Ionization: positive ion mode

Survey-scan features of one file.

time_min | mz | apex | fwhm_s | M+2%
17.95 | 117.931 | 2.1e1 | 4 | -
17.96 | 147.966 | 7.0e1 | 12 | -
17.96 | 293.848 | 3.1e1 | 3 | -
17.97 | 236.943 | 3.5e1 | 12 | -
17.97 | 309.841 | 3.3e1 | 10 | -
17.97 | 350.859 | 3.0e1 | 4 | -
17.97 | 138.991 | 1.4e1 | 3 | -
17.98 | 223.906 | 3.2e1 | 6 | -
17.98 | 503.761 | 2.8e1 | 5 | -
17.98 | 153.945 | 2.1e1 | 4 | -
17.98 | 307.847 | 1.9e1 | 7 | -
17.98 | 127.960 | 1.4e1 | 4 | -
17.99 | 386.826 | 5.4e1 | 9 | -
17.99 | 112.014 | 3.8e1 | 10 | -
17.99 | 307.841 | 2.1e1 | 4 | -
17.99 | 301.837 | 1.6e1 | 4 | -
17.99 | 109.019 | 1.6e1 | 14 | -
17.99 | 210.919 | 6.1e1 | 6 | -
17.99 | 185.954 | 4.0e1 | 6 | -
17.99 | 351.864 | 2.1e1 | 3 | -
18.00 | 111.017 | 7.2e1 | 11 | -
18.00 | 414.737 | 5.8e1 | 4 | -
18.00 | 133.967 | 3.1e1 | 8 | -
18.00 | 249.385 | 3.0e1 | 4 | -
18.00 | 539.703 | 1.4e1 | 3 | -
18.01 | 345.837 | 1.7e1 | 4 | -
18.02 | 350.865 | 2.5e1 | 3 | -
18.03 | 305.861 | 6.0e1 | 7 | -
18.03 | 165.444 | 5.2e1 | 16 | -
18.03 | 172.955 | 2.1e1 | 4 | -
18.05 | 334.866 | 8.2e1 | 14 | -
18.05 | 125.468 | 2.1e1 | 13 | -
18.05 | 134.474 | 1.4e1 | 11 | -
18.05 | 136.459 | 1.4e1 | 10 | -
18.06 | 142.958 | 6.0e1 | 6 | -
18.07 | 303.884 | 1.9e1 | 3 | -
18.08 | 223.910 | 2.6e1 | 4 | -
18.09 | 490.724 | 1.7e1 | 4 | -
18.10 | 114.964 | 7.5e1 | 17 | -
18.10 | 142.961 | 6.4e1 | 10 | -
18.10 | 414.741 | 5.8e1 | 10 | -
18.10 | 185.957 | 2.9e1 | 5 | -
18.10 | 303.884 | 1.9e1 | 3 | -
18.10 | 652.641 | 1.5e1 | 7 | -
18.10 | 338.840 | 5.5e1 | 7 | -
18.11 | 234.944 | 7.9e1 | 7 | -
18.12 | 287.887 | 5.8e1 | 11 | -
18.12 | 115.966 | 4.9e1 | 16 | -
18.13 | 145.931 | 4.4e1 | 7 | -
18.13 | 408.785 | 2.9e1 | 10 | -
18.13 | 131.932 | 1.5e1 | 9 | -
18.14 | 159.965 | 7.0e1 | 24 | -
18.14 | 149.949 | 2.0e1 | 9 | -
18.15 | 186.953 | 7.4e1 | 10 | -
18.16 | 363.784 | 2.8e1 | 7 | -
18.16 | 144.935 | 2.0e1 | 4 | -
18.16 | 169.976 | 1.9e1 | 4 | -
18.16 | 111.970 | 6.6e1 | 8 | -
18.16 | 139.962 | 6.2e1 | 10 | -
18.16 | 143.958 | 4.2e1 | 16 | -
18.16 | 256.890 | 2.0e1 | 4 | -
18.18 | 334.868 | 5.2e1 | 5 | -
18.18 | 259.882 | 2.8e1 | 5 | -
18.18 | 236.935 | 1.8e1 | 8 | -
18.18 | 291.852 | 1.5e1 | 4 | -
18.18 | 311.850 | 1.5e1 | 5 | -
18.22 | 142.959 | 6.4e1 | 18 | -
18.23 | 117.934 | 2.9e1 | 9 | -
18.25 | 139.963 | 5.8e1 | 20 | -
18.25 | 112.011 | 1.5e1 | 3 | -
18.26 | 128.951 | 8.5e1 | 5 | -
18.27 | 165.449 | 1.9e1 | 4 | -
18.27 | 100.504 | 1.7e1 | 7 | -
18.28 | 303.881 | 2.4e1 | 6 | -
18.32 | 156.963 | 1.7e1 | 5 | -
18.37 | 338.843 | 3.9e1 | 6 | -
18.37 | 143.955 | 3.4e1 | 6 | -
18.40 | 414.740 | 2.2e1 | 3 | -
18.41 | 100.932 | 1.5e1 | 4 | -
18.42 | 234.940 | 2.5e1 | 6 | -
18.45 | 310.843 | 1.7e1 | 4 | -
18.49 | 338.839 | 2.9e1 | 5 | -
18.50 | 112.954 | 1.7e1 | 8 | -
18.51 | 186.958 | 4.0e1 | 7 | -
18.52 | 111.968 | 2.2e1 | 8 | -
18.53 | 143.957 | 3.9e1 | 30 | -
18.54 | 263.860 | 2.0e1 | 2 | -
18.63 | 186.954 | 3.7e1 | 6 | -
18.63 | 142.956 | 3.0e1 | 8 | -
18.64 | 145.932 | 4.3e1 | 11 | -
18.66 | 107.949 | 2.1e1 | 6 | -
18.68 | 118.941 | 3.8e1 | 12 | -
18.72 | 146.933 | 1.7e1 | 4 | -
18.74 | 114.967 | 1.9e1 | 6 | -
18.76 | 246.856 | 1.7e1 | 5 | -
18.76 | 193.916 | 2.1e1 | 12 | -
18.78 | 135.945 | 2.2e1 | 13 | -
18.81 | 142.961 | 3.2e1 | 15 | -
18.82 | 139.963 | 2.9e1 | 8 | -
18.82 | 107.947 | 1.8e1 | 6 | -
18.84 | 128.952 | 5.4e1 | 7 | -
18.84 | 163.939 | 1.4e1 | 5 | -
18.86 | 142.958 | 2.2e1 | 3 | -
18.86 | 114.967 | 1.5e1 | 5 | -
18.88 | 117.933 | 4.0e1 | 29 | -
18.88 | 135.942 | 2.2e1 | 6 | -
18.89 | 130.963 | 3.8e1 | 8 | -
18.92 | 193.921 | 1.6e1 | 7 | -
18.92 | 142.961 | 2.3e1 | 3 | -
18.93 | 114.962 | 1.6e1 | 6 | -
18.94 | 100.933 | 1.5e1 | 5 | -
18.98 | 158.962 | 8.0e1 | 5 | -
18.98 | 118.941 | 5.4e1 | 31 | -
18.98 | 159.964 | 2.3e1 | 5 | -
18.98 | 117.932 | 3.5e1 | 8 | -
18.98 | 258.880 | 2.1e1 | 13 | -
19.00 | 113.962 | 6.9e1 | 12 | -
19.03 | 143.958 | 3.5e1 | 20 | -
19.03 | 142.962 | 2.0e1 | 6 | -
19.05 | 145.928 | 3.6e1 | 4 | -
19.06 | 114.969 | 1.5e1 | 5 | -
19.09 | 139.962 | 2.4e1 | 5 | -
19.09 | 142.957 | 1.8e1 | 5 | -
19.09 | 100.928 | 1.4e1 | 7 | -
19.14 | 117.933 | 4.0e1 | 8 | -
19.15 | 130.965 | 3.9e1 | 14 | -
19.17 | 146.937 | 1.7e1 | 2 | -
19.18 | 145.929 | 4.3e1 | 17 | -
19.22 | 258.883 | 1.6e1 | 4 | -
19.25 | 163.939 | 1.7e1 | 3 | -
19.25 | 130.963 | 3.8e1 | 16 | -
19.26 | 107.950 | 1.7e1 | 10 | -
19.28 | 113.963 | 5.7e1 | 13 | -
19.31 | 186.955 | 2.8e1 | 5 | -
19.34 | 143.954 | 2.7e1 | 5 | -
19.35 | 142.962 | 1.5e1 | 5 | -
19.37 | 163.940 | 1.6e1 | 7 | -
19.39 | 135.941 | 2.8e1 | 5 | -
